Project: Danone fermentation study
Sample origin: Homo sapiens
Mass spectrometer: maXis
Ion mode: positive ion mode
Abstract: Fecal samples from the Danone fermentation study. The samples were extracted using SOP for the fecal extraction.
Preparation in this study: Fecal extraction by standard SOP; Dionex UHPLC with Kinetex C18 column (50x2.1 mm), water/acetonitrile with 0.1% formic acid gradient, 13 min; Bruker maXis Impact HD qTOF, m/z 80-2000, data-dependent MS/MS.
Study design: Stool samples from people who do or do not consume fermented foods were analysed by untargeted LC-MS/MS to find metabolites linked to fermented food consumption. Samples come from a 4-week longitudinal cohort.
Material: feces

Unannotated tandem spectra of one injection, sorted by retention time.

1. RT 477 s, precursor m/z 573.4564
msms = [(557.456, 100), (279.230, 68), (573.451, 54), (555.439, 38), (391.352, 32), (571.448, 25), (558.461, 20), (570.427, 20), (280.236, 18), (107.084, 18)]

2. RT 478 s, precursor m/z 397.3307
msms = [(397.329, 100), (395.371, 8), (381.319, 4), (145.109, 3), (151.146, 3), (279.236, 3), (395.206, 3), (133.102, 3), (206.095, 3), (215.935, 3)]

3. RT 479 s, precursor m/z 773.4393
msms = [(459.325, 100), (460.328, 28), (337.103, 20), (461.331, 5), (338.109, 4), (773.438, 4)]

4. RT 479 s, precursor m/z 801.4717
msms = [(459.325, 100), (365.137, 29), (460.333, 25), (799.581, 15), (366.137, 10), (461.327, 8), (799.450, 5), (797.577, 4), (798.575, 4), (455.349, 4)]

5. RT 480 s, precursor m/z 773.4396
msms = [(459.324, 100), (460.327, 31), (337.106, 18), (461.331, 8), (338.107, 5), (459.242, 4), (771.560, 3), (455.356, 2), (770.586, 2)]

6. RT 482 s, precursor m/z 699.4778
msms = [(699.476, 100), (697.503, 17), (696.997, 12), (117.092, 10), (215.147, 6), (81.031, 6), (688.980, 5), (349.175, 4), (115.074, 4), (186.126, 4)]

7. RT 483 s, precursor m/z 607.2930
msms = [(607.293, 100), (547.266, 17), (548.275, 7), (460.225, 7), (461.237, 7), (605.463, 5), (473.241, 4), (447.219, 4), (462.236, 4), (445.216, 3)]

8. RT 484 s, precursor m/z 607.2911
msms = [(607.292, 100), (547.275, 14), (445.212, 9), (605.432, 8), (461.228, 8), (605.389, 8), (87.043, 7), (548.272, 6), (460.236, 6), (505.222, 5)]

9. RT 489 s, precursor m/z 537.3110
msms = [(537.312, 100), (282.277, 7), (535.287, 5), (535.264, 5), (535.410, 5), (122.103, 3), (534.393, 3), (299.316, 3), (125.140, 3), (281.295, 3)]

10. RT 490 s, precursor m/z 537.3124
msms = [(537.309, 100), (282.279, 12), (535.404, 10), (535.272, 9), (299.305, 7), (535.357, 6), (117.089, 5), (188.089, 4), (495.341, 4), (283.264, 4)]

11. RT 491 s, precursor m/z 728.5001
msms = [(728.498, 100), (726.020, 22), (726.522, 14), (117.088, 7), (215.142, 5), (724.607, 5), (175.130, 4), (186.126, 4), (357.276, 4), (725.541, 4)]

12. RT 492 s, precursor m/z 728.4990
msms = [(728.501, 100), (726.022, 14), (726.518, 13), (186.128, 9), (117.089, 8), (175.135, 6), (725.502, 4), (725.427, 4), (233.175, 4), (302.208, 4)]

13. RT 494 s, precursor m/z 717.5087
msms = [(117.090, 100), (175.134, 58), (215.143, 41), (244.164, 36), (157.106, 33), (186.124, 31), (715.539, 27), (447.294, 24), (233.173, 23), (273.188, 23)]

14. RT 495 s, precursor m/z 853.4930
msms = [(853.491, 100), (309.168, 10), (851.538, 7), (567.315, 5), (507.292, 4), (568.315, 3), (849.624, 3), (281.136, 3), (766.442, 3), (479.265, 3)]

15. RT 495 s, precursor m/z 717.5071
msms = [(117.091, 100), (186.125, 65), (175.134, 54), (215.147, 48), (244.165, 40), (233.177, 37), (273.184, 29), (389.252, 25), (447.298, 24), (715.491, 19)]

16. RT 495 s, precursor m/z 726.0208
msms = [(726.025, 100), (723.394, 91), (723.601, 71), (117.090, 64), (722.589, 54), (724.404, 47), (724.473, 45), (244.168, 39), (273.188, 32), (215.148, 31)]

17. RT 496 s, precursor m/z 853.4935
msms = [(853.494, 100), (309.169, 14), (507.292, 9), (281.137, 7), (567.314, 6), (851.535, 4), (397.185, 4), (221.114, 4), (369.153, 3), (479.259, 3)]

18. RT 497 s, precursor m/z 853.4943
msms = [(853.497, 100), (309.167, 12), (849.619, 8), (851.523, 8), (507.294, 6), (310.178, 6), (807.996, 6), (851.618, 5), (397.185, 4), (281.141, 4)]

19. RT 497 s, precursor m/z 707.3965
msms = [(707.399, 100), (365.137, 21), (651.336, 10), (705.485, 7), (117.090, 7), (175.132, 6), (577.264, 5), (233.174, 5), (578.271, 4), (366.149, 4)]

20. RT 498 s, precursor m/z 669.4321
msms = [(669.430, 100), (87.042, 27), (667.457, 25), (666.955, 19), (200.122, 12), (258.165, 4), (229.136, 4), (647.439, 4), (279.232, 4), (203.124, 3)]

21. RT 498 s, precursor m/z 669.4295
msms = [(669.432, 100), (666.948, 27), (667.455, 24), (87.043, 21), (667.508, 16), (200.119, 7), (258.170, 7), (81.030, 6), (357.274, 6), (181.121, 4)]

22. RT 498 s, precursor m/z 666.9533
msms = [(87.043, 100), (666.956, 44), (664.468, 28), (664.403, 25), (203.130, 24), (357.279, 24), (646.443, 22), (200.125, 20), (145.084, 17), (663.466, 16)]

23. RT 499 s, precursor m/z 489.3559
msms = [(489.354, 100), (487.375, 50), (411.364, 32), (145.106, 21), (487.300, 20), (233.120, 19), (101.067, 15), (412.369, 14), (279.237, 11), (157.124, 10)]

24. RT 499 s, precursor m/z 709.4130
msms = [(709.417, 100), (707.398, 37), (365.138, 25), (337.102, 21), (653.355, 7), (175.134, 6), (707.522, 6), (233.178, 5), (366.139, 4), (651.340, 4)]

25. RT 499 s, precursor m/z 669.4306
msms = [(669.430, 100), (87.043, 36), (666.957, 24), (667.502, 11), (666.492, 7), (258.164, 5), (81.031, 5), (200.118, 5), (666.422, 4), (648.566, 4)]

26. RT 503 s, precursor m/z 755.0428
msms = [(755.042, 100), (117.091, 49), (175.133, 29), (365.142, 23), (751.510, 16), (233.172, 15), (746.532, 15), (747.529, 14), (81.029, 14), (215.144, 13)]

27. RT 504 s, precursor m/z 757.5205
msms = [(757.522, 100), (755.045, 17), (755.551, 15), (117.090, 5), (175.133, 4), (215.145, 4), (244.166, 3), (186.128, 3), (233.174, 3), (754.550, 3)]

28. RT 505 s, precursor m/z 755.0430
msms = [(755.043, 100), (117.092, 50), (175.134, 41), (365.137, 30), (244.166, 26), (505.344, 25), (233.177, 21), (186.129, 21), (752.556, 21), (337.107, 18)]

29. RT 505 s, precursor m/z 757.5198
msms = [(757.521, 100), (755.548, 18), (755.045, 15), (175.134, 5), (117.091, 4), (244.167, 3), (754.548, 3), (302.208, 3), (233.175, 3), (215.143, 2)]

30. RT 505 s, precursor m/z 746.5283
msms = [(117.090, 100), (175.133, 73), (186.122, 54), (744.839, 49), (273.185, 44), (215.145, 42), (389.251, 37), (244.169, 35), (505.339, 33), (157.125, 33)]
